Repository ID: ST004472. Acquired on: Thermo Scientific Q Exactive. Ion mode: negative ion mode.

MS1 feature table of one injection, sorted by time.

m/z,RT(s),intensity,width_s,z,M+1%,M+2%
300.001,853,6.7e5,8,-,-,-
664.982,853,6.6e5,8,-,-,-
622.990,853,4.4e5,6,-,-,-
746.985,853,4.2e5,6,-,-,-
368.976,853,4.1e5,9,-,-,-
182.013,853,3.9e5,12,-,-,-
450.979,853,3.5e5,8,-,-,-
259.022,853,3.2e5,8,-,-,-
532.982,853,3.0e5,8,-,-,-
289.010,853,2.9e5,8,-,-,-
680.957,853,2.8e5,8,-,-,-
568.985,853,2.7e5,8,-,-,-
350.043,853,2.2e5,8,-,-,-
606.997,853,2.0e5,6,-,-,-
495.173,853,1.9e5,9,-,-,-
203.032,853,1.9e5,16,-,-,-
307.997,853,1.9e5,12,-,-,-
303.011,853,1.7e5,8,-,-,-
198.074,853,1.5e5,7,-,-,-
113.024,853,1.4e5,16,-,-,-
265.016,853,1.4e5,6,-,-,-
155.032,853,1.3e5,12,-,-,-
754.973,854,6.5e5,8,-,-,-
836.977,854,4.2e5,9,-,-,-
918.979,854,2.3e5,5,-,-,-
533.990,854,2.2e5,9,-,-,-
651.010,854,2.1e5,6,-,-,-
432.045,854,2.1e5,9,-,-,-
425.080,855,7.5e5,12,-,-,-
447.062,855,6.8e5,10,-,-,-
198.975,855,4.7e5,44,-,-,-
569.006,855,3.9e5,8,-,-,-
615.993,855,2.6e5,5,-,-,-
347.020,855,2.5e5,6,-,-,-
560.914,855,2.5e5,5,-,-,-
228.118,855,1.4e5,21,-,-,-
142.996,856,7.9e5,39,-,-,-
478.911,856,4.4e5,9,-,-,-
400.071,856,1.2e5,10,-,-,-
358.953,858,8.2e5,16,-,-,-
314.905,858,6.2e5,12,-,-,-
294.983,858,5.4e5,7,-,-,-
154.928,858,5.2e5,15,-,-,-
396.908,858,4.4e5,12,-,-,-
304.939,858,4.2e5,13,-,-,-
78.981,858,3.8e5,15,-,-,-
128.004,858,3.3e5,25,-,-,-
261.111,858,2.6e5,12,-,-,-
382.932,858,1.2e5,9,-,-,-
500.893,859,4.0e5,16,-,-,-
273.001,859,4.0e5,8,-,-,-
582.896,859,3.5e5,9,-,-,-
191.019,859,3.5e5,9,-,-,-
669.911,859,2.9e5,11,-,-,-
376.986,859,2.8e5,8,-,-,-
260.842,859,2.4e5,7,-,-,-
500.809,859,2.1e5,7,-,-,-
276.866,859,1.2e5,6,-,-,-
336.887,860,8.5e5,11,-,-,-
366.964,860,7.0e5,21,-,-,-
178.897,860,5.7e5,13,-,-,-
544.856,860,5.3e5,15,-,-,-
468.446,860,4.2e5,10,-,-,-
566.838,860,4.1e5,12,-,-,-
509.448,860,3.8e5,11,-,-,-
80.963,860,2.8e5,12,-,-,-
609.959,860,2.6e5,11,-,-,-
225.994,860,2.6e5,28,-,-,-
456.845,860,2.2e5,5,-,-,-
691.963,860,2.2e5,7,-,-,-
629.906,860,2.1e5,10,-,-,-
358.869,862,8.9e5,9,-,-,-
841.095,862,6.9e5,11,-,-,-
573.017,862,6.5e5,5,-,-,-
458.000,862,6.3e5,7,-,-,-
302.902,862,6.2e5,16,-,-,-
462.854,862,6.2e5,10,-,-,-
265.042,862,6.0e5,8,-,-,-
98.974,862,5.8e5,16,-,-,-
447.007,862,5.7e5,7,-,-,-
532.015,862,5.6e5,8,-,-,-
626.860,862,5.5e5,13,-,-,-
160.962,862,5.5e5,16,-,-,-
280.921,862,5.3e5,12,-,-,-
562.026,862,5.1e5,8,-,-,-
176.935,862,5.0e5,9,-,-,-
923.097,862,3.5e5,8,-,-,-
775.066,862,3.4e5,7,-,-,-
764.049,862,3.1e5,7,-,-,-
591.451,862,3.0e5,11,-,-,-
547.902,862,3.0e5,9,-,-,-
347.045,862,3.0e5,7,-,-,-
539.417,862,2.4e5,9,-,-,-
365.185,862,2.2e5,17,-,-,-
536.911,862,1.3e5,5,-,-,-
480.023,863,8.9e5,10,-,-,-
648.925,863,8.7e5,19,-,-,-
220.899,863,7.6e5,13,-,-,-
521.025,863,7.5e5,8,-,-,-
418.890,863,7.5e5,12,-,-,-
